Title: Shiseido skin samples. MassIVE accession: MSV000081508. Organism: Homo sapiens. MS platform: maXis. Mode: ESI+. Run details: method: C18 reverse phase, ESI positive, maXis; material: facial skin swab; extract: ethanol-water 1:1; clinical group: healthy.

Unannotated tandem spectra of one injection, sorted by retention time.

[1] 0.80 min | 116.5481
strong (>30%): 105.038 114.045
medium (5-30%): 80.960 97.992

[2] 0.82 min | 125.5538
strong (>30%): 96.035 105.040 107.006 114.044
medium (5-30%): 97.031 115.008 116.011 116.968 117.018 117.848

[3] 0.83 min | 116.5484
strong (>30%): 105.039 114.044
medium (5-30%): 104.888 115.005

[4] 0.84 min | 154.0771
strong (>30%): 154.075
medium (5-30%): 105.039 114.044 134.058 144.027
weak (<5%): 96.033 106.994 112.995 113.961 115.006 118.944 124.972 125.053 133.020 133.977 144.047 149.013 151.028

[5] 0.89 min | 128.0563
strong (>30%): 105.040 114.045 117.047
medium (5-30%): 78.068 87.031 96.015 96.032 96.059 99.008 115.004 116.935 123.053

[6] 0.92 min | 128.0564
strong (>30%): 105.040 114.045
medium (5-30%): 80.990 96.037 115.006 117.046 118.005
weak (<5%): 120.000 126.115

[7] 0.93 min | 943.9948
strong (>30%): 944.002
medium (5-30%): 482.780 543.870 570.217 586.774 636.797 706.818 729.839 732.873 780.846 791.367 815.037 836.000 861.362 875.680 924.765

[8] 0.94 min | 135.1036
strong (>30%): 99.080 111.971 117.091
medium (5-30%): 105.041 112.029 112.992 113.963 124.982

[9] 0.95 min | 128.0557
strong (>30%): 105.038 114.045
medium (5-30%): 87.027 96.037 109.028 111.031 115.007 115.047 117.051 123.050 126.051
weak (<5%): 111.007 112.987 114.930

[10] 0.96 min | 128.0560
strong (>30%): 96.034 105.040 114.044
medium (5-30%): 99.006 110.961 111.921 115.009 117.004 123.053 126.055
weak (<5%): 84.960 107.035

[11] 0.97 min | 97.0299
strong (>30%): 97.007

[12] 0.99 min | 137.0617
strong (>30%): 84.961 96.038 102.972 114.046 120.981
medium (5-30%): 97.033 104.030 105.033 113.964 117.966 126.902 131.978

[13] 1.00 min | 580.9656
strong (>30%): 314.852 368.884 374.820 392.836 410.840 446.867 464.871 484.972 516.812 580.958
medium (5-30%): 241.940 309.781 332.862 388.976 394.824 428.850 439.984 542.228

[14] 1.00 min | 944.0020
strong (>30%): 944.003
medium (5-30%): 413.956 614.802 702.927 706.769 716.858 722.731 733.083 812.826 857.991 870.692 875.158
weak (<5%): 796.905

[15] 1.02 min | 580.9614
strong (>30%): 410.847 428.852 446.865 447.867 484.980 496.263 580.963
medium (5-30%): 329.970 356.807 386.893 392.835 394.818 409.942 429.844 464.876 465.880 553.766 564.922

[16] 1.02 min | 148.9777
strong (>30%): 96.034 105.038
medium (5-30%): 88.954 115.013 120.984 130.970 132.004 148.980

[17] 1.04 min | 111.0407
strong (>30%): 79.022 88.023 96.013
medium (5-30%): 97.023

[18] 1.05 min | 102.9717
strong (>30%): 84.960 97.030 102.971
medium (5-30%): 79.017 85.963 88.026

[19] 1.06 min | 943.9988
strong (>30%): 943.990
medium (5-30%): 516.757 516.966 566.975 640.836 666.232 700.640 769.724 772.930 845.827 858.954
weak (<5%): 628.819 744.833 766.741 773.023 774.241

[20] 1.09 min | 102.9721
strong (>30%): 84.960 97.032
medium (5-30%): 85.072 85.963 88.023 91.027

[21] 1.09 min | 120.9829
strong (>30%): 84.961 102.970 120.981
medium (5-30%): 105.070
weak (<5%): 94.072 102.011

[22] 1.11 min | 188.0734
strong (>30%): 146.059 188.070
medium (5-30%): 123.943 132.906 143.046 144.001 144.078 144.096 147.061 152.950 159.014 170.059 170.963 173.119

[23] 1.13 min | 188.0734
strong (>30%): 144.081 188.072
medium (5-30%): 118.068 132.965 133.049 134.948 142.986 143.996 146.061 147.023 152.958 153.953 162.005 166.000 170.026 170.937 170.965 171.099

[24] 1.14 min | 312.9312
strong (>30%): 258.897 276.905 294.919 309.934
medium (5-30%): 157.079 180.093 232.884 240.889 259.862 268.892 274.898 283.172 288.934 295.124 296.915 297.915 307.305 311.159

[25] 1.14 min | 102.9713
strong (>30%): 84.961 88.026 97.031
medium (5-30%): 85.964
weak (<5%): 99.099

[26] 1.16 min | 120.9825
strong (>30%): 84.961 102.972 120.981
medium (5-30%): 85.003

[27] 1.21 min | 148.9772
strong (>30%): 84.963 117.958 120.948 120.980 122.990 123.013 132.008

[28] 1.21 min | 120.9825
strong (>30%): 84.960 102.970 120.982
medium (5-30%): 85.969 102.008
weak (<5%): 103.015

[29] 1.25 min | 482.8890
strong (>30%): 283.351 357.087 357.883 368.883 368.943 374.822 392.835 410.839 414.198 428.849 429.327 441.320 446.814 446.874 462.833 465.878 480.860 482.884

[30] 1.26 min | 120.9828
strong (>30%): 84.960 102.972 120.980
weak (<5%): 85.011 102.022

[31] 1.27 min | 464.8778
strong (>30%): 314.857 350.876 374.826 392.836 428.855 446.863 464.875
medium (5-30%): 314.139 325.855 332.868 351.894 357.810 358.814 368.878 383.829 411.846 413.818 439.853

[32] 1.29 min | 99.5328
strong (>30%): 88.024 96.010 97.028

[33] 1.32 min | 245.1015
strong (>30%): 245.102
medium (5-30%): 172.033 179.992 198.957 200.928 227.075 229.184 230.929

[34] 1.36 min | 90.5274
strong (>30%): 79.018 88.024 90.527
medium (5-30%): 79.262 79.786

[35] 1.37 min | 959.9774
strong (>30%): 733.412 959.963
medium (5-30%): 323.218 663.292 675.681 784.393 801.970 806.649 878.628
weak (<5%): 323.288

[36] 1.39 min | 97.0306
strong (>30%): 78.998

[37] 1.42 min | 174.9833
strong (>30%): 174.981
medium (5-30%): 106.998 107.010 125.988 154.057 156.961 157.960 158.002
weak (<5%): 115.009 128.030 139.972 143.012 153.931 158.981 162.043

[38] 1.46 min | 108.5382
strong (>30%): 98.513 99.532
weak (<5%): 102.386

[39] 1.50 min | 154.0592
strong (>30%): 154.057
medium (5-30%): 88.951 105.112 106.965 115.967 117.932 118.944 132.045 133.982 135.967 142.985

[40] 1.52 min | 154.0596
strong (>30%): 154.057
medium (5-30%): 106.964 124.973 132.046 134.976 142.987 151.008

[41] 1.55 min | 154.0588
strong (>30%): 154.059
medium (5-30%): 106.994 110.030 115.973 125.002 133.978 134.944 141.048 147.859
weak (<5%): 109.119

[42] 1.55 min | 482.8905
strong (>30%): 368.886 374.823 428.841 446.868 464.876
medium (5-30%): 293.909 297.839 305.845 314.853 350.879 352.884 356.828 366.323 392.829 417.876 444.534 447.871 466.867

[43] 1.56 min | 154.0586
strong (>30%): 154.058
medium (5-30%): 97.958 99.016 106.962 119.039 133.984 136.953 143.015 145.047
weak (<5%): 110.029 129.983

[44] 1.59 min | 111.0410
strong (>30%): 79.019 88.029 97.028 100.033
medium (5-30%): 74.977 92.947

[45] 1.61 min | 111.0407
strong (>30%): 84.961 87.005 88.020 90.010 91.036 92.030 92.984 93.955 97.027 100.036 108.955 111.043
medium (5-30%): 84.974 92.075

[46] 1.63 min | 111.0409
strong (>30%): 88.024 98.029
medium (5-30%): 74.977 79.022 81.032 97.031

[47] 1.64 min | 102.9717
strong (>30%): 84.961
medium (5-30%): 97.030

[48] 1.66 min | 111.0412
strong (>30%): 90.528 99.532
medium (5-30%): 97.027 108.539

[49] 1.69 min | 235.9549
strong (>30%): 191.064 198.932 207.055 208.937 209.071 216.947 217.002 219.047
medium (5-30%): 98.978 103.042 133.020 169.058 180.917 184.942 196.943 200.951 210.942 219.014

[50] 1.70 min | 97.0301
strong (>30%): 79.001 87.004
medium (5-30%): 79.515

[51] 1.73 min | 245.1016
strong (>30%): 245.100
medium (5-30%): 161.112 174.993 185.084 198.151 207.139 211.107 221.926

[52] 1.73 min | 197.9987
strong (>30%): 174.987 198.001
medium (5-30%): 84.957 156.975 178.983 194.991

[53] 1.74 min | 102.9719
strong (>30%): 84.961
medium (5-30%): 88.024 91.028 97.027 97.995

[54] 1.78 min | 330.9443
strong (>30%): 276.906 294.921 312.931
medium (5-30%): 134.099 165.051 203.048 213.000 232.929 258.899 258.945 261.128 265.871 269.917 271.911 282.896 293.870 295.152 301.894

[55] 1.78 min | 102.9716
strong (>30%): 79.020 82.022 84.961 88.025 102.971

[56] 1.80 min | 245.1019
strong (>30%): 245.100
medium (5-30%): 110.073 187.951 191.023 198.960 213.997 221.927
weak (<5%): 191.054 224.142

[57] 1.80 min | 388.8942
strong (>30%): 239.147 296.716 297.898 314.852 316.846 318.882 320.889 328.734 328.931 329.884 332.810 350.874 354.888 355.909 370.880 379.386 386.886 388.894

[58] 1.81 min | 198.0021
strong (>30%): 174.988
medium (5-30%): 95.089 154.957 160.969 175.010 180.949 184.960 192.987 194.996
weak (<5%): 179.008

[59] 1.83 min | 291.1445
strong (>30%): 291.145
medium (5-30%): 147.047 157.082 188.072 215.888 227.892 228.060 228.924 242.880 260.914 262.912 265.964 269.898 274.116 284.915 289.092 289.116 289.145

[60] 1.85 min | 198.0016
strong (>30%): 176.068 198.003
medium (5-30%): 128.022 174.987 176.984 177.012 178.975 179.898
